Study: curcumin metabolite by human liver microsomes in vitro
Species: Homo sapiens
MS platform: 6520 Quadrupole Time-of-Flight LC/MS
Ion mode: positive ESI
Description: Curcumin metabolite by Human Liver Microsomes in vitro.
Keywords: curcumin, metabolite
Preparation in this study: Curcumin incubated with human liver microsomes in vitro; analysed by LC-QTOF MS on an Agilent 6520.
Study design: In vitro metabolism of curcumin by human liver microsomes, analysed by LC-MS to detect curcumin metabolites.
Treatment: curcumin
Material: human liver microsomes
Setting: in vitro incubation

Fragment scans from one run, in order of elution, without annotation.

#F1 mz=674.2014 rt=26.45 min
177.0299 (64), 199.1669 (51), 251.0341 (66), 275.1952 (62), 301.2000 (77), 317.1707 (88), 379.1958 (52), 419.3116 (77), 489.1518 (100), 540.8463 (53), 621.6359 (74), 621.7057 (54), 658.1510 (52), 659.9160 (69)

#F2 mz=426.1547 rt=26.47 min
110.8502 (97), 111.1094 (64), 184.0765 (78), 201.0917 (100), 220.8813 (67), 233.1109 (72), 255.1094 (66), 297.1909 (53), 323.8442 (59), 333.1861 (57), 338.1793 (55), 353.2215 (64), 386.1624 (59), 412.2191 (66)

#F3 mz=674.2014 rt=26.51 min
89.0574 (55), 133.0926 (54), 184.0715 (100), 249.1385 (71), 285.2291 (52), 311.1220 (49), 384.3122 (72), 422.9377 (49), 427.3313 (52), 537.2333 (64), 601.0211 (47), 624.7243 (49), 634.7654 (64), 656.1089 (49)

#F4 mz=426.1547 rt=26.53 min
83.0834 (64), 86.0966 (86), 89.0640 (70), 95.0831 (56), 124.0829 (100), 161.0243 (76), 163.1459 (61), 177.1586 (55), 200.1266 (48), 285.0042 (48), 318.1873 (56), 325.1770 (70), 354.2337 (52), 366.1828 (55)

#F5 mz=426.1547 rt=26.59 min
69.0658 (56), 86.0942 (87), 109.0984 (100), 123.1080 (49), 161.0267 (51), 215.1267 (51), 268.1151 (50), 311.2937 (67), 313.8731 (52), 337.0112 (68), 351.1539 (52), 367.1985 (50), 373.0211 (48), 388.1982 (51)

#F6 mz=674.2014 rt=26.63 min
85.0991 (45), 89.0615 (100), 99.0743 (51), 109.0620 (69), 109.0974 (45), 184.0680 (57), 188.0932 (69), 191.0955 (50), 233.1731 (56), 282.1587 (85), 504.5379 (47), 561.6280 (44), 589.8406 (51), 601.0897 (63)

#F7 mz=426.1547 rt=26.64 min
59.0594 (89), 61.0504 (72), 90.9757 (82), 99.0892 (70), 137.1263 (87), 184.0684 (83), 295.0693 (69), 309.2010 (70), 310.8388 (75), 327.2024 (100), 342.0145 (67), 353.1703 (95), 385.2303 (59), 391.3210 (61)

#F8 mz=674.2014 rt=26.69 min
57.0718 (72), 71.0886 (100), 147.1064 (82), 184.0677 (69), 215.1575 (76), 419.9336 (73), 423.1608 (82), 448.7890 (71), 467.3598 (68), 507.2521 (90), 600.0801 (71), 611.6362 (78), 618.8640 (69), 639.3704 (75)

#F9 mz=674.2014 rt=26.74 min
73.0649 (26), 101.0564 (43), 133.0843 (39), 184.0721 (100), 233.1796 (43), 309.7745 (46), 347.2069 (25), 495.6887 (50), 538.1194 (30), 539.1721 (29), 569.6844 (39), 571.1421 (56), 575.1178 (33), 657.3320 (27)

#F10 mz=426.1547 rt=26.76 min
89.0611 (47), 125.1287 (50), 144.9963 (31), 159.1131 (47), 161.0284 (100), 163.0144 (41), 165.0510 (45), 179.1329 (49), 227.1716 (32), 239.1631 (40), 239.8943 (39), 257.2251 (34), 261.0775 (43), 355.2579 (38)

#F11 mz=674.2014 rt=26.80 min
85.0653 (65), 90.0589 (51), 179.1716 (69), 184.0730 (100), 206.1025 (86), 397.3208 (64), 475.9228 (79), 530.9082 (56), 541.6445 (59), 567.3923 (53), 568.5062 (74), 612.1214 (80), 657.3821 (93), 657.4648 (72)

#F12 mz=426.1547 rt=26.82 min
59.0599 (100), 67.0545 (47), 125.1259 (84), 143.0122 (67), 161.0686 (41), 214.9206 (50), 263.0898 (40), 295.1769 (48), 344.8368 (43), 349.2101 (43), 353.2195 (43), 355.1512 (44), 366.8352 (55), 385.2222 (41)
